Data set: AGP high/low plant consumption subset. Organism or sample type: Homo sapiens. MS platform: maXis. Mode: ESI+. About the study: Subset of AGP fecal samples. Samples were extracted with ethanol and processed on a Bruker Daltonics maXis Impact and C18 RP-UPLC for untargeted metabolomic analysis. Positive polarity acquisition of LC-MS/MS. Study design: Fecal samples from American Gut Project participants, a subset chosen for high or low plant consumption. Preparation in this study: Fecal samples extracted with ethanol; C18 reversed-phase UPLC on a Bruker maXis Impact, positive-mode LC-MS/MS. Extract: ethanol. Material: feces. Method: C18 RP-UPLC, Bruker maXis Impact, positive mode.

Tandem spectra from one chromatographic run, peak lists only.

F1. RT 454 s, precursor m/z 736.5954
83.084   26;
101.098   23;
117.088   29;
143.106   95;
175.134   38;
183.175   29;
199.167   31;
227.200   415;
228.200   27;
255.232   55;
256.235   28;
309.283   23;
311.298   60;
344.275   26;
367.318   24;
733.484   111;
734.500   24;
736.596   1000

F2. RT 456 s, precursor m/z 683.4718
175.134   17;
177.134   21;
227.202   64;
233.131   20;
240.758   16;
275.109   66;
275.252   16;
297.139   17;
311.294   15;
369.225   21;
388.327   15;
413.244   39;
429.251   27;
457.278   266;
458.282   94;
521.388   20;
680.532   35;
683.473   1000

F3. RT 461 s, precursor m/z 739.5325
171.138   24;
172.138   8;
177.109   7;
227.199   5;
283.269   18;
309.279   13;
310.284   8;
457.280   16;
737.010   5;
739.533   1000

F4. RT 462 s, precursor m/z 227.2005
189.112   79;
227.198   1000

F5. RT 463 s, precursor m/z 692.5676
95.084   35;
109.103   38;
143.108   54;
199.168   25;
215.182   30;
227.201   446;
228.202   87;
283.267   36;
311.294   108;
312.301   39;
321.236   35;
339.272   26;
391.262   28;
414.302   70;
415.310   29;
629.473   43;
689.493   36;
692.569   1000

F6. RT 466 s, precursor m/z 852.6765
98.984   11;
117.090   9;
127.150   13;
149.024   15;
171.138   211;
172.141   23;
199.168   12;
227.200   233;
228.205   27;
255.231   329;
256.234   35;
283.255   14;
311.293   195;
312.296   54;
807.998   26;
848.539   16;
848.586   14;
852.677   1000

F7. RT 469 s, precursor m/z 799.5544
117.090   11;
175.133   15;
227.200   15;
233.173   13;
255.230   22;
256.232   13;
364.352   17;
413.259   17;
457.271   15;
517.298   13;
545.333   36;
546.328   11;
573.358   40;
574.357   19;
601.379   11;
795.594   20;
796.614   14;
799.553   1000

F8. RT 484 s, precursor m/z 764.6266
116.069   11;
117.093   12;
135.116   14;
175.133   13;
199.167   45;
200.170   13;
227.200   198;
243.049   11;
255.230   182;
256.232   31;
283.267   37;
309.275   26;
310.283   18;
311.293   21;
315.251   11;
761.517   11;
762.620   19;
764.624   1000

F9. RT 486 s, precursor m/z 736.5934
87.044   33;
171.137   162;
184.072   42;
197.120   57;
199.169   742;
200.174   54;
227.200   912;
228.202   156;
255.231   1000;
256.234   137;
279.232   34;
283.262   618;
284.268   128;
311.294   222;
312.298   100;
513.337   33;
719.566   36;
736.593   912

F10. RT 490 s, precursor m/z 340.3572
89.063   50;
93.070   52;
97.103   31;
102.091   114;
130.118   63;
159.118   72;
216.117   52;
242.253   56;
268.256   58;
303.297   41;
338.347   127;
338.787   25;
340.357   1000

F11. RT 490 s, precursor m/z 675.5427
227.200   1000;
228.204   121;
255.231   973;
256.235   183

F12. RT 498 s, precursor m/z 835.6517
199.169   122;
227.200   995;
228.203   137;
255.231   323;
256.234   38;
283.263   1000;
284.266   171;
311.294   116;
312.295   30;
359.280   22;
832.722   29

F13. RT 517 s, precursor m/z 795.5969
117.091   10;
227.200   17;
228.205   18;
233.175   9;
283.266   16;
309.278   22;
310.282   11;
595.415   14;
791.566   9;
792.658   9;
792.678   10;
793.653   379;
795.597   1000

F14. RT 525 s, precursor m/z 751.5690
227.197   7;
309.287   7;
310.284   9;
469.317   6;
551.397   6;
747.491   6;
748.519   6;
748.630   15;
751.570   1000

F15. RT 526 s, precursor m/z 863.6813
227.200   1000;
228.203   151;
229.206   20;
255.231   666;
256.235   100;
283.263   727;
284.267   124;
311.293   949;
312.298   178;
443.368   20

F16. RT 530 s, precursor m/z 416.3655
95.087   35;
122.072   28;
123.079   83;
150.068   148;
151.075   1000;
152.081   124;
153.086   25;
162.069   25;
164.084   29;
165.090   32;
173.095   30;
176.082   40;
177.091   135;
191.106   232;
192.110   27;
205.121   91;
414.387   38;
416.365   918

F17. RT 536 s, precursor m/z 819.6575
87.044   29;
108.085   44;
115.111   22;
117.092   31;
118.094   20;
175.134   44;
227.200   1000;
228.204   59;
229.207   52;
255.232   302;
256.234   38;
283.263   247;
284.268   34;
311.294   851;
312.300   215;
817.578   34

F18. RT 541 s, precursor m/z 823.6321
117.091   10;
227.200   19;
255.231   60;
256.230   8;
283.264   37;
309.279   18;
310.280   13;
311.293   24;
312.304   9;
819.683   12;
820.689   329;
821.692   189;
823.628   1000

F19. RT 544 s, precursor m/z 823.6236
227.202   8;
255.230   21;
256.235   26;
283.266   6;
309.280   18;
310.284   12;
311.299   9;
312.300   6;
819.681   14;
820.683   116;
821.688   44;
823.626   1000

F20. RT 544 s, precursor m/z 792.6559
109.101   25;
219.176   86;
227.200   1000;
228.203   167;
255.230   228;
256.230   33;
283.261   263;
284.269   50;
311.293   789;
312.298   175;
511.352   47;
513.339   30;
568.422   40;
788.703   26;
789.562   52;
789.708   40;
790.568   48;
792.651   665

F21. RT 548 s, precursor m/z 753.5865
255.237   6;
284.271   6;
750.636   7;
751.623   6;
753.587   1000

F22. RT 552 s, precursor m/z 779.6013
227.201   10;
255.232   24;
256.234   10;
283.261   21;
309.275   12;
310.285   7;
311.287   11;
312.297   8;
497.346   8;
775.642   8;
776.657   116;
777.663   79;
779.602   1000

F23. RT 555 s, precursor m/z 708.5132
147.115   47;
251.048   188;
327.080   484;
328.085   76;
383.144   205;
384.146   62;
439.204   587;
440.208   171;
495.267   1000;
496.271   487;
551.333   336;
552.330   127;
607.393   298;
608.399   121;
663.455   942;
664.460   497;
665.453   68;
708.508   165

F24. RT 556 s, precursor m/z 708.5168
251.052   78;
327.079   379;
328.083   57;
363.173   46;
383.143   233;
384.145   56;
439.205   431;
440.204   87;
495.267   842;
496.270   188;
551.331   327;
552.334   78;
607.393   257;
608.401   109;
663.457   1000;
664.458   499;
665.465   65;
708.524   202

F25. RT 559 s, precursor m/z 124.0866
82.066   155;
124.087   1000

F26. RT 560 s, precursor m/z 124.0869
91.848   33;
124.087   1000

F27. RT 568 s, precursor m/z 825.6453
283.261   17;
284.265   8;
569.409   9;
821.698   5;
822.700   8;
823.536   6;
825.644   1000

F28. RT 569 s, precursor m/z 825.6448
283.263   21;
284.268   12;
821.707   8;
825.644   1000

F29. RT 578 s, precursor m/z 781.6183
283.263   10;
525.367   12;
779.636   9;
781.617   1000

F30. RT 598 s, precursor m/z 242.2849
241.556   122;
242.233   73;
242.285   1000;
242.682   53
